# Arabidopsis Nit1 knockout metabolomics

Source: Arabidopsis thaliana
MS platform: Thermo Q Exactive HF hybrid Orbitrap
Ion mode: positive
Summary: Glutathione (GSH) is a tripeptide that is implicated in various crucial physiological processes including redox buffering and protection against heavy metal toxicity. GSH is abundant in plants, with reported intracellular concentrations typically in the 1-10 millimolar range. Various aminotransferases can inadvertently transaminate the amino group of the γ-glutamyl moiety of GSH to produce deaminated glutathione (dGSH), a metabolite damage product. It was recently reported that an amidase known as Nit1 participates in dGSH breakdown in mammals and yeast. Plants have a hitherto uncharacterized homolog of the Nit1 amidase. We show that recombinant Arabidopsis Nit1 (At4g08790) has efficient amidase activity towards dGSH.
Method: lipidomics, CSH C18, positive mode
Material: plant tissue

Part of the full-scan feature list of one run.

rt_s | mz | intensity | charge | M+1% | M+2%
224 | 1116.6685 | 6.7e5 | 1 | 79 | -
224 | 812.5823 | 6.0e5 | 1 | 62 | -
224 | 599.4680 | 5.9e5 | - | - | -
225 | 730.5032 | 2.0e6 | 1 | 40 | -
225 | 550.4173 | 1.4e6 | - | - | -
225 | 533.4143 | 1.2e6 | 1 | 42 | -
225 | 459.3627 | 9.6e5 | - | - | -
225 | 345.2582 | 7.4e5 | - | - | -
225 | 403.3002 | 6.9e5 | 1 | 30 | -
225 | 307.2424 | 5.9e5 | - | - | -
225 | 902.5817 | 5.6e5 | 1 | 44 | -
225 | 205.0863 | 5.7e6 | 1 | 14 | -
225 | 857.5191 | 4.7e6 | - | - | -
225 | 137.8537 | 9.5e5 | - | - | -
225 | 583.4373 | 6.2e5 | 1 | 41 | -
225 | 137.8571 | 6.2e5 | - | - | -
226 | 389.1349 | 3.3e6 | 1 | 21 | -
226 | 879.5013 | 2.1e6 | 1 | 55 | 18
226 | 667.4329 | 1.8e6 | 1 | 42 | 9
226 | 567.4209 | 1.8e6 | - | - | -
226 | 613.4269 | 1.6e6 | 1 | 46 | 7
226 | 726.5082 | 1.5e6 | 1 | 43 | 7
226 | 816.5388 | 1.0e6 | 1 | 63 | -
226 | 776.5815 | 6.2e5 | 1 | 36 | -
226 | 646.4452 | 5.8e5 | 1 | 44 | -
226 | 767.4713 | 4.5e6 | 1 | 49 | -
226 | 772.5501 | 3.2e6 | 1 | 45 | -
226 | 860.6022 | 2.3e6 | 1 | 55 | 15
226 | 409.3294 | 2.0e6 | 1 | 26 | -
226 | 404.3740 | 1.7e6 | 1 | 26 | -
226 | 387.3476 | 1.3e6 | 1 | 32 | -
226 | 784.5129 | 1.3e6 | 1 | 46 | -
226 | 519.4055 | 8.3e5 | 1 | 42 | -
226 | 722.5133 | 7.9e5 | 1 | 52 | -
226 | 580.4582 | 5.6e6 | 1 | 41 | 7
226 | 808.5504 | 5.0e6 | 1 | 49 | -
226 | 585.4125 | 3.1e6 | 1 | 45 | 13
226 | 337.2742 | 2.5e6 | 1 | 25 | -
226 | 404.7786 | 2.2e6 | 2 | 48 | -
226 | 306.2795 | 1.8e6 | 1 | 20 | -
226 | 595.4732 | 8.3e5 | 1 | 50 | -
226 | 714.5079 | 5.9e5 | 1 | 44 | -
226 | 757.5514 | 5.6e5 | 1 | 60 | -
227 | 820.5241 | 1.4e6 | 1 | 45 | 27
227 | 1147.8370 | 7.8e5 | 1 | 85 | -
227 | 559.4369 | 2.7e6 | 1 | 34 | 7
227 | 766.5493 | 1.5e6 | 1 | 48 | 17
227 | 759.4455 | 8.8e5 | 1 | 46 | -
227 | 734.4995 | 5.6e5 | 1 | 45 | -
228 | 559.4722 | 6.7e5 | 1 | 46 | -
228 | 836.5298 | 5.6e5 | 1 | 53 | -
228 | 724.4924 | 5.5e5 | 1 | 59 | -
229 | 782.4982 | 2.6e6 | 1 | 46 | -
229 | 131.1626 | 1.1e6 | - | - | -
229 | 770.5338 | 9.7e5 | 1 | 49 | -
229 | 957.5566 | 5.7e5 | 1 | 56 | -
229 | 710.4772 | 5.4e6 | 1 | 44 | 14
229 | 464.3740 | 3.7e6 | 1 | 32 | 5
229 | 441.2981 | 2.7e6 | 1 | 31 | 5
229 | 301.1413 | 2.0e6 | 1 | 20 | -
229 | 506.4212 | 1.5e6 | 1 | 31 | -
229 | 715.4323 | 1.4e6 | 1 | 39 | 11
229 | 413.2667 | 1.0e6 | 1 | 27 | -
229 | 800.5814 | 9.4e5 | 1 | 49 | -
229 | 632.3956 | 5.6e5 | - | - | -
229 | 774.5054 | 4.7e6 | 1 | 42 | -
229 | 597.4137 | 1.3e6 | 1 | 39 | 15
229 | 804.5403 | 7.6e5 | 1 | 59 | -
230 | 592.4581 | 1.6e6 | 1 | 40 | -
230 | 395.3677 | 9.2e5 | 1 | 41 | -
230 | 884.5567 | 8.6e5 | 1 | 61 | -
230 | 188.1275 | 8.0e5 | - | - | -
230 | 956.6306 | 7.5e5 | 1 | 59 | -
230 | 816.5773 | 7.3e5 | 1 | 58 | -
230 | 949.5303 | 6.4e5 | - | - | -
231 | 494.3842 | 5.8e5 | - | - | -
231 | 826.5971 | 2.4e6 | 1 | 51 | -
231 | 798.5665 | 8.8e5 | - | - | -
231 | 413.8017 | 8.7e5 | 2 | 42 | -
231 | 790.5560 | 8.6e5 | - | - | -
231 | 830.5543 | 7.1e5 | - | - | -
232 | 791.5415 | 3.2e6 | - | - | -
232 | 191.6362 | 2.9e6 | - | - | -
232 | 758.7727 | 2.1e6 | - | - | -
232 | 834.6124 | 1.7e6 | - | - | -
232 | 461.3264 | 1.5e6 | - | - | -
232 | 489.3574 | 1.0e6 | - | - | -
233 | 729.4929 | 5.9e6 | 1 | 39 | -
233 | 146.3600 | 4.8e6 | - | - | -
233 | 602.4772 | 4.0e6 | - | - | -
233 | 146.3638 | 3.9e6 | - | - | -
233 | 233.1903 | 3.2e6 | - | - | -
233 | 747.1307 | 3.1e6 | - | - | -
233 | 469.2801 | 3.0e6 | - | - | -
233 | 304.2085 | 2.6e6 | - | - | -
233 | 475.3422 | 2.6e6 | - | - | -
233 | 305.2113 | 2.4e6 | - | - | -
233 | 337.2742 | 2.2e6 | - | - | -
233 | 353.2692 | 2.1e6 | - | - | -
233 | 146.6110 | 2.0e6 | - | - | -
